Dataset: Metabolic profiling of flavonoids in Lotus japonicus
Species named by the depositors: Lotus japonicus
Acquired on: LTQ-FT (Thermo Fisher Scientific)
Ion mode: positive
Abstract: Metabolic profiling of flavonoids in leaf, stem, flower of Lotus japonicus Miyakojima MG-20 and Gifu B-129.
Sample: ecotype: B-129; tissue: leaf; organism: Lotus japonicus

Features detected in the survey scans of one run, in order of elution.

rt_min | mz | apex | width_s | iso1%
28.53 | 965.265 | 1.5e4 | 13 | -
28.53 | 1165.332 | 1.5e4 | 22 | 104
28.53 | 405.459 | 1.4e4 | 176 | -
28.53 | 567.271 | 1.2e4 | 29 | -
28.53 | 812.421 | 1.2e4 | 26 | -
28.53 | 1008.350 | 1.2e4 | 41 | 119
28.53 | 1332.097 | 1.1e4 | 23 | -
28.53 | 271.186 | 1.1e4 | 15 | -
28.53 | 504.361 | 9.9e3 | 27 | -
28.53 | 648.034 | 9.3e3 | 35 | 121
28.53 | 756.290 | 9.1e3 | 18 | -
28.53 | 648.380 | 8.4e3 | 26 | -
28.53 | 648.164 | 8.4e3 | 22 | -
28.53 | 504.245 | 7.3e3 | 27 | -
28.53 | 756.123 | 7.3e3 | 12 | -
28.53 | 504.472 | 7.0e3 | 16 | -
28.53 | 648.094 | 6.9e3 | 22 | -
28.53 | 367.231 | 6.8e3 | 147 | -
28.53 | 504.255 | 5.8e3 | 23 | -
28.53 | 432.116 | 5.7e3 | 18 | -
28.53 | 378.058 | 5.7e3 | 20 | -
28.53 | 378.187 | 5.5e3 | 18 | -
28.53 | 504.200 | 4.5e3 | 19 | -
28.53 | 378.105 | 4.4e3 | 16 | -
28.57 | 573.230 | 1.9e4 | 18 | -
28.57 | 405.208 | 1.8e4 | 125 | -
28.57 | 832.345 | 1.8e4 | 13 | -
28.57 | 422.190 | 1.4e4 | 15 | -
28.57 | 504.305 | 9.6e3 | 37 | -
28.57 | 504.249 | 8.7e3 | 20 | -
28.57 | 756.206 | 8.2e3 | 25 | -
28.57 | 567.398 | 8.1e3 | 13 | -
28.57 | 504.416 | 8.1e3 | 19 | -
28.57 | 1139.428 | 7.9e3 | 34 | -
28.57 | 267.236 | 7.6e3 | 39 | -
28.57 | 378.149 | 6.0e3 | 21 | -
28.57 | 1008.239 | 5.3e3 | 16 | 244
28.57 | 378.100 | 5.2e3 | 29 | -
28.57 | 1123.538 | 4.1e3 | 54 | -
28.61 | 900.277 | 2.0e4 | 13 | -
28.61 | 999.123 | 1.8e4 | 10 | -
28.61 | 1160.203 | 1.5e4 | 20 | -
28.61 | 1160.327 | 1.5e4 | 29 | -
28.61 | 633.143 | 1.4e4 | 13 | -
28.61 | 1160.576 | 1.4e4 | 27 | -
28.61 | 1272.144 | 1.0e4 | 22 | -
28.61 | 506.187 | 8.9e3 | 13 | -
28.61 | 211.098 | 6.6e3 | 13 | -
28.65 | 1330.361 | 2.8e4 | 18 | -
28.65 | 1133.931 | 2.1e4 | 30 | -
28.65 | 1165.141 | 1.5e4 | 13 | 116
28.65 | 613.322 | 1.4e4 | 44 | -
28.65 | 1295.779 | 1.3e4 | 27 | -
28.65 | 567.530 | 1.1e4 | 33 | -
28.65 | 504.194 | 9.6e3 | 30 | -
28.65 | 207.159 | 8.9e3 | 34 | -
28.65 | 210.090 | 5.2e3 | 15 | -
28.70 | 376.032 | 2.1e4 | 34 | -
28.70 | 433.609 | 1.2e4 | 18 | -
28.70 | 280.081 | 1.1e4 | 8 | -
28.70 | 433.603 | 6.2e3 | 18 | -
28.74 | 428.145 | 3.0e4 | 13 | -
28.74 | 379.039 | 2.7e4 | 110 | -
28.74 | 263.053 | 2.7e4 | 11 | -
28.74 | 1165.190 | 2.0e4 | 18 | -
28.74 | 428.139 | 1.8e4 | 8 | -
28.74 | 814.989 | 1.5e4 | 34 | -
28.74 | 1164.067 | 1.4e4 | 20 | -
28.74 | 551.336 | 6.3e3 | 61 | -
28.74 | 375.226 | 6.3e3 | 61 | -
28.79 | 235.180 | 3.1e4 | 43 | -
28.79 | 1365.085 | 2.7e4 | 15 | -
28.79 | 503.116 | 2.2e4 | 11 | -
28.79 | 535.054 | 2.1e4 | 15 | -
28.79 | 258.097 | 9.8e3 | 13 | -
28.79 | 203.095 | 7.9e3 | 30 | -
28.79 | 562.321 | 7.8e3 | 15 | -
28.83 | 1051.202 | 2.0e4 | 19 | -
28.83 | 779.166 | 1.6e4 | 28 | -
28.83 | 252.739 | 1.5e4 | 7 | -
28.83 | 883.190 | 1.2e4 | 18 | -
28.83 | 390.099 | 1.2e4 | 19 | -
28.83 | 420.174 | 9.3e3 | 51 | -
28.83 | 305.142 | 8.8e3 | 136 | -
28.83 | 609.258 | 8.1e3 | 66 | -
28.83 | 504.419 | 6.3e3 | 40 | -
28.87 | 422.613 | 2.4e4 | 15 | -
28.87 | 820.201 | 2.3e4 | 10 | 86
28.87 | 1021.242 | 2.2e4 | 16 | -
28.87 | 931.239 | 1.8e4 | 16 | -
28.87 | 259.736 | 1.3e4 | 10 | -
28.87 | 259.734 | 1.3e4 | 33 | -
28.87 | 388.094 | 1.1e4 | 30 | -
28.87 | 259.732 | 1.1e4 | 33 | -
28.87 | 405.455 | 1.0e4 | 50 | -
28.87 | 559.353 | 5.5e3 | 32 | -
28.91 | 518.119 | 3.0e4 | 16 | -
28.91 | 1035.230 | 1.9e4 | 12 | -
28.91 | 249.204 | 1.4e4 | 25 | -
28.99 | 294.264 | 2.2e4 | 28 | -
